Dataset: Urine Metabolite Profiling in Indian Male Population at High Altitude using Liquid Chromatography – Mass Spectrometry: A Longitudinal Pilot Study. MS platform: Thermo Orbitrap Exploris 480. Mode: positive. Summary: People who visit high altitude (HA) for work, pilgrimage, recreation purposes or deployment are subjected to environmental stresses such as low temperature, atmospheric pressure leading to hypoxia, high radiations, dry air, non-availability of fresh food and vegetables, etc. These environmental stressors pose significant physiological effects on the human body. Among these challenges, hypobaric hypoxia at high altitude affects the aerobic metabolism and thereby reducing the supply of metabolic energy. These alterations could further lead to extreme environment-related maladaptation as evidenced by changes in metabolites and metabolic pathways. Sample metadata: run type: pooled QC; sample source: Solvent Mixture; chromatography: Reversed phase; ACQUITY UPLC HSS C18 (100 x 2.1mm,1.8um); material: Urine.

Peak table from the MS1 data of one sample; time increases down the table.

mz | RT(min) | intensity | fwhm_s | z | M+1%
292.1585 | 6.04 | 2.3e6 | 4 | - | -
329.1713 | 6.05 | 1.2e7 | 4 | 1 | 17
202.0866 | 6.05 | 1.2e7 | 4 | - | -
388.1797 | 6.05 | 7.5e6 | 5 | 1 | 29
204.0693 | 6.05 | 6.4e6 | 5 | - | -
344.2074 | 6.05 | 5.5e6 | 8 | 1 | 18
162.0585 | 6.05 | 5.4e6 | 5 | - | -
574.1597 | 6.05 | 4.2e6 | 4 | - | -
121.0286 | 6.05 | 3.5e6 | 6 | - | -
107.0493 | 6.05 | 3.3e6 | 5 | - | -
174.1127 | 6.05 | 2.0e6 | 7 | - | -
216.1598 | 6.07 | 1.2e7 | 5 | 1 | 10
431.2219 | 6.07 | 8.9e6 | 5 | 1 | 23
390.1403 | 6.07 | 8.4e6 | 11 | - | -
197.0812 | 6.07 | 5.3e6 | 7 | - | -
350.0877 | 6.07 | 4.7e6 | 5 | - | -
231.1231 | 6.07 | 4.6e6 | 4 | - | -
461.1088 | 6.07 | 3.4e6 | 4 | - | -
213.1125 | 6.07 | 2.5e6 | 5 | - | -
393.1412 | 6.07 | 2.4e6 | 5 | - | -
393.2392 | 6.07 | 2.3e6 | 6 | - | -
380.1824 | 6.09 | 1.0e7 | 6 | 1 | 21
147.0807 | 6.09 | 5.2e6 | 5 | - | -
222.1129 | 6.09 | 4.2e6 | 4 | - | -
179.0706 | 6.09 | 4.1e6 | 7 | - | -
297.0909 | 6.09 | 4.1e6 | 4 | - | -
183.1859 | 6.09 | 3.5e6 | 5 | - | -
221.0812 | 6.09 | 2.5e6 | 6 | - | -
193.0863 | 6.09 | 2.2e6 | 6 | - | -
334.0927 | 6.10 | 1.1e7 | 6 | - | -
380.1560 | 6.10 | 9.2e6 | 5 | 1 | 17
352.1610 | 6.10 | 7.1e6 | 8 | 1 | 16
574.1714 | 6.10 | 2.5e6 | 4 | - | -
368.1534 | 6.10 | 2.0e6 | 4 | - | -
534.3130 | 6.12 | 1.4e7 | 5 | 1 | 26
427.1972 | 6.12 | 4.5e6 | 6 | 1 | 21
233.1540 | 6.12 | 4.5e6 | 6 | - | -
157.1226 | 6.12 | 3.3e6 | 6 | - | -
204.1234 | 6.12 | 2.9e6 | 5 | - | -
373.1500 | 6.12 | 2.8e6 | 5 | - | -
304.2124 | 6.12 | 2.1e6 | 6 | - | -
518.2243 | 6.14 | 1.1e7 | 4 | - | -
245.1501 | 6.14 | 1.0e7 | 5 | 1 | 10
277.1187 | 6.14 | 4.0e6 | 5 | - | -
277.1650 | 6.14 | 2.8e6 | 5 | - | -
395.1571 | 6.14 | 2.8e6 | 4 | - | -
158.1178 | 6.14 | 2.2e6 | 4 | - | -
394.1539 | 6.14 | 2.1e6 | 4 | - | -
391.2634 | 6.15 | 1.1e7 | 10 | - | -
464.2500 | 6.15 | 6.7e6 | 6 | 1 | 20
431.1922 | 6.15 | 5.0e6 | 5 | 1 | 20
255.1596 | 6.15 | 4.2e6 | 8 | - | -
556.2398 | 6.15 | 4.1e6 | 5 | 1 | 34
173.1175 | 6.15 | 2.1e6 | 6 | - | -
202.0866 | 6.17 | 8.1e6 | 5 | - | -
424.2186 | 6.17 | 7.4e6 | 5 | 1 | 20
406.1718 | 6.17 | 5.0e6 | 4 | - | -
264.1599 | 6.17 | 4.6e6 | 4 | - | -
242.1392 | 6.17 | 4.1e6 | 7 | - | -
366.1766 | 6.17 | 3.6e6 | 8 | - | -
279.1708 | 6.17 | 2.6e6 | 5 | - | -
414.1955 | 6.17 | 2.0e6 | 5 | - | -
469.2075 | 6.17 | 2.0e6 | 8 | - | -
376.1610 | 6.18 | 1.8e7 | 6 | 1 | 17
378.1192 | 6.18 | 1.0e7 | 5 | 1 | 24
176.0708 | 6.18 | 5.7e6 | 3 | - | -
343.1394 | 6.18 | 4.6e6 | 6 | 1 | 22
314.1604 | 6.18 | 3.5e6 | 5 | - | -
569.2714 | 6.18 | 3.3e6 | 4 | - | -
328.1761 | 6.18 | 2.8e6 | 6 | - | -
313.1764 | 6.18 | 2.5e6 | 7 | - | -
169.0862 | 6.18 | 2.4e6 | 11 | - | -
507.2380 | 6.18 | 2.1e6 | 4 | - | -
419.1670 | 6.18 | 2.0e6 | 6 | - | -
280.1185 | 6.18 | 1.9e6 | 4 | - | -
167.1069 | 6.20 | 1.4e7 | 6 | - | -
280.1661 | 6.20 | 1.1e7 | 5 | 1 | 14
361.1500 | 6.20 | 6.2e6 | 5 | - | -
183.1019 | 6.20 | 5.9e6 | 8 | 1 | 10
474.1980 | 6.20 | 5.1e6 | 5 | 1 | 38
325.1288 | 6.20 | 4.7e6 | 5 | - | -
383.1321 | 6.20 | 3.3e6 | 5 | - | -
181.1226 | 6.20 | 3.0e6 | 6 | - | -
107.0857 | 6.20 | 2.8e6 | 6 | - | -
392.2665 | 6.20 | 2.7e6 | 11 | - | -
462.1439 | 6.20 | 2.6e6 | 4 | - | -
663.3203 | 6.20 | 2.3e6 | 4 | - | -
431.2214 | 6.20 | 2.2e6 | 4 | - | -
245.1177 | 6.20 | 2.1e6 | 4 | - | -
232.1911 | 6.22 | 9.7e6 | 4 | - | -
422.2030 | 6.22 | 7.8e6 | 6 | - | -
374.2003 | 6.22 | 6.8e6 | 4 | 1 | 17
361.1402 | 6.22 | 5.6e6 | 4 | - | -
548.2923 | 6.22 | 5.1e6 | 4 | - | -
302.1967 | 6.22 | 4.5e6 | 10 | - | -
372.1118 | 6.22 | 2.6e6 | 4 | - | -
423.1988 | 6.22 | 2.3e6 | 9 | - | -
336.1579 | 6.22 | 2.1e6 | 4 | - | -
356.1899 | 6.22 | 1.9e6 | 8 | - | -
264.1963 | 6.23 | 1.7e7 | 5 | 1 | 20
230.0735 | 6.23 | 1.1e7 | 5 | 1 | 14
193.0975 | 6.23 | 9.7e6 | 5 | - | -
227.1282 | 6.23 | 8.7e6 | 5 | 1 | 9
374.0854 | 6.23 | 7.6e6 | 5 | - | -
411.2022 | 6.23 | 7.4e6 | 4 | 1 | 25
412.1359 | 6.23 | 6.2e6 | 5 | 1 | 14
325.1652 | 6.23 | 5.5e6 | 5 | - | -
160.0759 | 6.23 | 5.4e6 | 8 | - | -
487.2185 | 6.23 | 3.8e6 | 4 | - | -
397.1614 | 6.23 | 3.0e6 | 4 | - | -
177.0913 | 6.23 | 2.8e6 | 8 | - | -
311.1859 | 6.23 | 2.3e6 | 7 | - | -
390.0592 | 6.23 | 2.2e6 | 4 | - | -
292.1587 | 6.23 | 2.2e6 | 4 | - | -
325.1763 | 6.23 | 2.1e6 | 6 | - | -
429.2128 | 6.25 | 8.8e6 | 5 | 1 | 24
252.1235 | 6.25 | 4.6e6 | 6 | - | -
266.1754 | 6.25 | 3.9e6 | 4 | - | -
218.0815 | 6.25 | 3.5e6 | 5 | - | -
336.1483 | 6.25 | 2.4e6 | 5 | - | -
174.1127 | 6.25 | 2.4e6 | 5 | - | -
350.0877 | 6.25 | 2.3e6 | 5 | - | -
310.2019 | 6.25 | 2.2e6 | 4 | - | -
174.0552 | 6.25 | 2.1e6 | 6 | - | -
392.1559 | 6.26 | 8.1e6 | 8 | - | -
480.1875 | 6.26 | 4.6e6 | 3 | - | -
373.1500 | 6.26 | 2.9e6 | 5 | - | -
137.0599 | 6.26 | 2.9e6 | 6 | - | -
146.0603 | 6.26 | 2.8e6 | 6 | - | -
376.1797 | 6.26 | 2.7e6 | 6 | - | -
130.0500 | 6.28 | 1.9e7 | 5 | - | -
578.3390 | 6.28 | 1.1e7 | 4 | 1 | 26
258.1473 | 6.28 | 1.1e7 | 3 | - | -
129.0660 | 6.28 | 7.8e6 | 5 | - | -
239.1394 | 6.28 | 6.5e6 | 5 | - | -
147.0766 | 6.28 | 5.7e6 | 5 | - | -
303.1556 | 6.28 | 4.3e6 | 4 | - | -
466.2655 | 6.28 | 4.2e6 | 7 | 1 | 26
177.1277 | 6.28 | 3.6e6 | 10 | - | -
226.3702 | 6.28 | 3.3e6 | 4 | - | -
212.1285 | 6.28 | 3.3e6 | 8 | - | -
253.1802 | 6.28 | 2.8e6 | 7 | - | -
159.1171 | 6.28 | 2.7e6 | 10 | - | -
111.0806 | 6.28 | 2.5e6 | 6 | - | -
211.1445 | 6.28 | 2.4e6 | 5 | - | -
270.1703 | 6.28 | 2.4e6 | 9 | - | -
101.0711 | 6.28 | 2.3e6 | 5 | - | -
281.1056 | 6.30 | 1.1e7 | 4 | - | -
433.2375 | 6.30 | 8.7e6 | 4 | 1 | 20
535.2748 | 6.30 | 7.7e6 | 4 | - | -
283.1027 | 6.30 | 3.6e6 | 4 | - | -
370.2091 | 6.30 | 3.4e6 | 5 | - | -
206.1213 | 6.30 | 2.6e6 | 4 | - | -
128.1072 | 6.30 | 2.5e6 | 4 | - | -
386.2181 | 6.31 | 1.5e7 | 4 | 1 | 22
801.6538 | 6.31 | 9.7e6 | 4 | 2 | 55
360.2136 | 6.31 | 7.7e6 | 5 | - | -
290.1427 | 6.31 | 5.1e6 | 4 | - | -
390.2494 | 6.31 | 4.9e6 | 4 | - | -
641.5247 | 6.31 | 4.8e6 | 3 | - | -
801.4032 | 6.31 | 3.8e6 | 4 | - | -
257.1382 | 6.31 | 3.5e6 | 7 | - | -
237.1853 | 6.31 | 3.1e6 | 6 | - | -
289.1651 | 6.31 | 3.0e6 | 6 | - | -
401.1815 | 6.31 | 2.9e6 | 4 | - | -
200.1285 | 6.31 | 2.4e6 | 5 | - | -
560.9977 | 6.33 | 9.9e6 | 4 | 3 | 75
840.9926 | 6.33 | 8.4e6 | 4 | 2 | 82
502.2292 | 6.33 | 7.6e6 | 4 | - | -
403.1971 | 6.33 | 4.9e6 | 9 | - | -
245.1388 | 6.33 | 4.2e6 | 6 | - | -
313.1651 | 6.33 | 3.9e6 | 5 | - | -
433.1138 | 6.33 | 3.7e6 | 6 | - | -
222.1129 | 6.33 | 3.5e6 | 4 | - | -
167.0705 | 6.33 | 3.3e6 | 6 | - | -
458.2030 | 6.33 | 3.1e6 | 7 | - | -
416.1558 | 6.33 | 2.6e6 | 6 | - | -
284.1498 | 6.33 | 2.4e6 | 8 | - | -
208.0971 | 6.33 | 2.4e6 | 8 | - | -
436.1821 | 6.33 | 2.4e6 | 12 | - | -
441.1767 | 6.33 | 2.1e6 | 6 | - | -
249.1490 | 6.35 | 8.2e6 | 6 | 1 | 17
443.1921 | 6.35 | 7.7e6 | 4 | - | -
322.1689 | 6.35 | 7.7e6 | 6 | - | -
382.1715 | 6.35 | 6.7e6 | 10 | - | -
248.0922 | 6.35 | 5.4e6 | 4 | - | -
592.3184 | 6.35 | 4.4e6 | 4 | - | -
776.3918 | 6.35 | 4.2e6 | 3 | 2 | 54
242.1391 | 6.35 | 4.2e6 | 5 | - | -
362.1817 | 6.35 | 4.0e6 | 4 | - | -
258.1341 | 6.35 | 4.0e6 | 5 | 1 | 28
434.1666 | 6.35 | 3.2e6 | 5 | - | -
166.0865 | 6.35 | 3.2e6 | 5 | - | -
354.1765 | 6.35 | 3.0e6 | 4 | - | -
410.1487 | 6.35 | 3.0e6 | 4 | - | -
776.1412 | 6.35 | 2.8e6 | 3 | 2 | 145
425.1816 | 6.35 | 2.7e6 | 4 | - | -
460.2187 | 6.35 | 2.5e6 | 7 | - | -
621.3154 | 6.35 | 2.1e6 | 4 | - | -
621.5153 | 6.35 | 2.0e6 | 3 | - | -
246.1341 | 6.35 | 2.0e6 | 8 | - | -
167.1069 | 6.36 | 1.6e7 | 7 | 1 | 11
185.1175 | 6.36 | 1.6e7 | 6 | 1 | 12
372.2388 | 6.36 | 1.4e7 | 5 | 1 | 18
361.1500 | 6.36 | 1.2e7 | 5 | 1 | 18
669.2663 | 6.36 | 8.0e6 | 3 | - | -
183.1858 | 6.36 | 7.7e6 | 5 | - | -
456.1887 | 6.36 | 6.2e6 | 4 | - | -
544.1857 | 6.36 | 5.4e6 | 5 | - | -
294.1705 | 6.36 | 4.3e6 | 5 | - | -
280.1546 | 6.36 | 4.3e6 | 4 | - | -
383.1320 | 6.36 | 4.1e6 | 5 | - | -
394.2089 | 6.36 | 3.7e6 | 6 | - | -
107.0857 | 6.36 | 3.1e6 | 6 | - | -
271.2021 | 6.36 | 2.9e6 | 4 | - | -
440.2136 | 6.36 | 2.8e6 | 7 | - | -
332.1533 | 6.36 | 2.7e6 | 8 | - | -
371.1710 | 6.36 | 2.6e6 | 6 | - | -
194.0815 | 6.38 | 1.4e7 | 4 | - | -
119.0493 | 6.38 | 1.4e7 | 4 | - | -
420.1874 | 6.38 | 9.8e6 | 7 | 1 | 14
622.3653 | 6.38 | 8.6e6 | 4 | - | -
387.2022 | 6.38 | 7.2e6 | 4 | - | -
259.1657 | 6.38 | 3.2e6 | 4 | - | -
421.1825 | 6.38 | 2.8e6 | 7 | - | -
395.2548 | 6.38 | 2.3e6 | 4 | - | -
388.1796 | 6.38 | 2.2e6 | 7 | - | -
550.2327 | 6.39 | 1.7e7 | 5 | 1 | 24
638.3604 | 6.39 | 1.4e7 | 3 | - | -
652.4123 | 6.39 | 1.4e7 | 4 | 1 | 34
306.1739 | 6.39 | 1.4e7 | 4 | - | -
956.5356 | 6.39 | 1.0e7 | 3 | 2 | 119
559.2759 | 6.39 | 8.3e6 | 3 | - | -
384.1484 | 6.39 | 6.8e6 | 5 | - | -
232.0705 | 6.39 | 6.4e6 | 4 | - | -
638.6947 | 6.39 | 6.2e6 | 3 | - | -
325.1287 | 6.39 | 4.5e6 | 5 | - | -
296.1497 | 6.39 | 4.3e6 | 4 | - | -
431.0982 | 6.39 | 4.2e6 | 4 | - | -
343.1394 | 6.39 | 3.9e6 | 7 | - | -
363.2031 | 6.39 | 3.2e6 | 7 | - | -
431.1922 | 6.39 | 2.9e6 | 11 | - | -
318.1916 | 6.39 | 2.5e6 | 7 | - | -
116.0708 | 6.39 | 2.4e6 | 16 | - | -
245.1177 | 6.39 | 2.1e6 | 5 | - | -
336.1484 | 6.39 | 2.0e6 | 4 | - | -
404.1558 | 6.39 | 1.9e6 | 4 | - | -
471.2347 | 6.41 | 1.4e7 | 9 | 1 | 25
360.2136 | 6.41 | 8.1e6 | 4 | - | -
467.1306 | 6.41 | 8.0e6 | 4 | - | -
484.2397 | 6.41 | 3.3e6 | 9 | - | -
333.1374 | 6.41 | 3.3e6 | 5 | - | -
449.2029 | 6.41 | 2.8e6 | 7 | - | -
400.1432 | 6.41 | 2.2e6 | 4 | - | -
290.1967 | 6.41 | 2.0e6 | 5 | - | -
584.1883 | 6.41 | 2.0e6 | 5 | - | -
381.1763 | 6.43 | 1.9e7 | 4 | - | -
398.2029 | 6.43 | 1.0e7 | 4 | 1 | 16
260.1861 | 6.43 | 9.5e6 | 4 | - | -
398.1277 | 6.43 | 8.2e6 | 4 | 1 | 26
141.1276 | 6.43 | 5.8e6 | 4 | - | -
386.1640 | 6.43 | 5.7e6 | 5 | - | -
478.1929 | 6.43 | 5.7e6 | 8 | - | -
403.1586 | 6.43 | 5.6e6 | 6 | - | -
235.1333 | 6.43 | 5.3e6 | 32 | - | -
421.1251 | 6.43 | 4.0e6 | 6 | - | -
151.1120 | 6.43 | 3.8e6 | 10 | - | -
252.1433 | 6.43 | 3.6e6 | 6 | - | -
161.0964 | 6.43 | 3.4e6 | 14 | - | -
263.0523 | 6.43 | 3.3e6 | 4 | - | -
207.1383 | 6.43 | 2.5e6 | 29 | - | -
503.2794 | 6.43 | 2.4e6 | 5 | - | -
480.1883 | 6.43 | 2.2e6 | 9 | - | -
388.2338 | 6.44 | 1.4e7 | 4 | 1 | 14
201.1125 | 6.44 | 1.2e7 | 5 | - | -
345.1551 | 6.44 | 1.1e7 | 5 | 1 | 18
253.1439 | 6.44 | 1.1e7 | 11 | 1 | 17
205.1438 | 6.44 | 1.0e7 | 4 | - | -
187.1332 | 6.44 | 9.8e6 | 5 | - | -
464.2135 | 6.44 | 9.6e6 | 5 | 1 | 15
435.1618 | 6.44 | 8.8e6 | 4 | - | -
297.0909 | 6.44 | 7.9e6 | 4 | - | -
199.0968 | 6.44 | 7.4e6 | 5 | - | -
462.1979 | 6.44 | 6.2e6 | 5 | - | -
354.2282 | 6.44 | 5.8e6 | 5 | - | -
666.3914 | 6.44 | 5.8e6 | 4 | - | -
429.1765 | 6.44 | 4.7e6 | 6 | - | -
298.1654 | 6.44 | 3.8e6 | 4 | - | -
346.1325 | 6.44 | 3.5e6 | 8 | - | -
181.0862 | 6.46 | 1.2e7 | 5 | - | -
374.2545 | 6.46 | 1.1e7 | 4 | 1 | 22
183.1859 | 6.46 | 8.1e6 | 4 | - | -
252.1235 | 6.46 | 7.6e6 | 8 | - | -
696.4384 | 6.46 | 7.3e6 | 3 | - | -
568.2397 | 6.46 | 6.9e6 | 5 | - | -
362.1817 | 6.46 | 6.8e6 | 6 | - | -
387.1659 | 6.46 | 6.2e6 | 7 | - | -
163.0756 | 6.46 | 6.2e6 | 5 | - | -
344.1711 | 6.46 | 6.1e6 | 4 | - | -
183.1018 | 6.46 | 6.0e6 | 7 | - | -
123.0806 | 6.46 | 5.7e6 | 6 | - | -
508.2188 | 6.46 | 5.4e6 | 5 | - | -
291.1321 | 6.46 | 5.1e6 | 5 | - | -
405.1764 | 6.46 | 4.0e6 | 15 | - | -
170.0603 | 6.46 | 3.9e6 | 5 | - | -
289.1651 | 6.46 | 3.7e6 | 7 | - | -
588.1754 | 6.46 | 3.4e6 | 5 | - | -
446.2029 | 6.46 | 3.0e6 | 7 | - | -
251.1395 | 6.46 | 2.6e6 | 8 | - | -
437.1772 | 6.46 | 2.5e6 | 4 | - | -
307.1658 | 6.46 | 2.2e6 | 9 | - | -
411.1658 | 6.46 | 2.2e6 | 6 | - | -
427.1598 | 6.46 | 2.1e6 | 13 | - | -
327.1444 | 6.46 | 1.9e6 | 14 | - | -
218.1213 | 6.48 | 1.7e7 | 4 | - | -
458.2031 | 6.48 | 1.5e7 | 5 | 1 | 22
648.1964 | 6.48 | 9.5e6 | 5 | 1 | 32
446.1489 | 6.48 | 6.5e6 | 4 | - | -
201.0948 | 6.48 | 6.4e6 | 4 | - | -
311.1971 | 6.48 | 5.7e6 | 4 | - | -
264.1270 | 6.48 | 5.3e6 | 5 | - | -
618.1859 | 6.48 | 5.3e6 | 5 | - | -
217.1226 | 6.48 | 4.8e6 | 14 | - | -
329.1601 | 6.48 | 4.4e6 | 7 | - | -
418.2809 | 6.48 | 3.9e6 | 5 | - | -
538.2295 | 6.48 | 3.4e6 | 5 | - | -
238.1079 | 6.48 | 3.2e6 | 5 | - | -
357.1188 | 6.48 | 2.7e6 | 4 | - | -
205.0897 | 6.48 | 2.7e6 | 4 | - | -
141.0912 | 6.48 | 2.7e6 | 4 | - | -
551.1851 | 6.49 | 8.4e6 | 4 | - | -
399.1672 | 6.49 | 6.4e6 | 5 | - | -
346.0675 | 6.49 | 6.0e6 | 5 | - | -
360.1660 | 6.49 | 5.3e6 | 4 | - | -
191.0706 | 6.49 | 4.5e6 | 4 | - | -
244.1548 | 6.49 | 2.8e6 | 4 | - | -
348.2388 | 6.49 | 1.9e6 | 4 | - | -
456.2425 | 6.51 | 1.9e7 | 4 | 1 | 21
390.2494 | 6.51 | 5.5e6 | 6 | - | -
206.0815 | 6.51 | 4.9e6 | 5 | - | -
213.1125 | 6.51 | 4.0e6 | 6 | - | -
203.1282 | 6.51 | 3.8e6 | 4 | - | -
387.2022 | 6.51 | 3.6e6 | 6 | - | -
339.1811 | 6.51 | 2.6e6 | 11 | - | -
501.2087 | 6.51 | 2.2e6 | 5 | - | -
447.2240 | 6.51 | 2.2e6 | 7 | - | -
449.2393 | 6.51 | 2.1e6 | 9 | - | -
252.1599 | 6.51 | 1.9e6 | 15 | - | -
422.2030 | 6.52 | 1.3e7 | 13 | 1 | 21
314.1968 | 6.52 | 1.3e7 | 5 | 1 | 15
441.1765 | 6.52 | 1.2e7 | 4 | - | -
476.2687 | 6.52 | 1.1e7 | 4 | 1 | 28
247.1333 | 6.52 | 1.1e7 | 4 | - | -
458.2581 | 6.52 | 9.8e6 | 4 | - | -
237.1489 | 6.52 | 8.3e6 | 19 | 1 | 21
251.1283 | 6.52 | 6.6e6 | 10 | - | -
267.1596 | 6.52 | 6.4e6 | 7 | - | -
165.0913 | 6.52 | 6.0e6 | 6 | - | -
336.1634 | 6.52 | 5.8e6 | 4 | - | -
348.1482 | 6.52 | 4.7e6 | 9 | - | -
385.1496 | 6.52 | 4.1e6 | 9 | - | -
239.1283 | 6.52 | 4.0e6 | 7 | - | -
328.1761 | 6.52 | 2.9e6 | 14 | - | -
510.2369 | 6.52 | 2.9e6 | 10 | 1 | 32
400.1611 | 6.52 | 2.5e6 | 13 | - | -
388.1247 | 6.54 | 1.8e7 | 4 | 1 | 16
271.2021 | 6.54 | 1.7e7 | 4 | - | -
526.2326 | 6.54 | 1.7e7 | 5 | - | -
306.1379 | 6.54 | 5.7e6 | 5 | - | -
279.1595 | 6.54 | 5.4e6 | 12 | - | -
307.1521 | 6.54 | 5.2e6 | 4 | - | -
195.0655 | 6.54 | 4.7e6 | 4 | - | -
472.2188 | 6.54 | 4.5e6 | 4 | - | -
149.0235 | 6.54 | 4.5e6 | 5 | - | -
213.1278 | 6.54 | 4.3e6 | 4 | - | -
370.1868 | 6.54 | 3.6e6 | 5 | - | -
157.1014 | 6.54 | 3.2e6 | 6 | - | -
420.2236 | 6.54 | 3.2e6 | 6 | - | -
353.1713 | 6.54 | 3.1e6 | 6 | - | -
185.1327 | 6.54 | 3.1e6 | 5 | - | -
626.2087 | 6.54 | 2.7e6 | 4 | - | -
366.2129 | 6.54 | 2.5e6 | 6 | - | -
455.1921 | 6.54 | 2.3e6 | 5 | - | -
484.1855 | 6.54 | 2.1e6 | 6 | - | -
493.2399 | 6.54 | 2.0e6 | 16 | - | -
139.0756 | 6.54 | 2.0e6 | 10 | - | -
297.1702 | 6.56 | 6.0e6 | 17 | 1 | 20
369.2393 | 6.56 | 5.8e6 | 4 | - | -
287.1495 | 6.56 | 5.5e6 | 7 | - | -
237.1126 | 6.56 | 5.1e6 | 7 | - | -
521.1986 | 6.56 | 5.0e6 | 3 | - | -
360.2388 | 6.56 | 4.6e6 | 4 | - | -
356.2075 | 6.56 | 4.2e6 | 10 | - | -
454.2273 | 6.56 | 3.1e6 | 4 | - | -
304.1761 | 6.56 | 2.5e6 | 10 | - | -
433.2190 | 6.56 | 1.9e6 | 4 | - | -
476.2136 | 6.56 | 1.9e6 | 11 | - | -
380.1923 | 6.57 | 2.0e7 | 5 | 1 | 20
193.1226 | 6.57 | 7.9e6 | 20 | - | -
394.1982 | 6.57 | 7.7e6 | 6 | 1 | 21
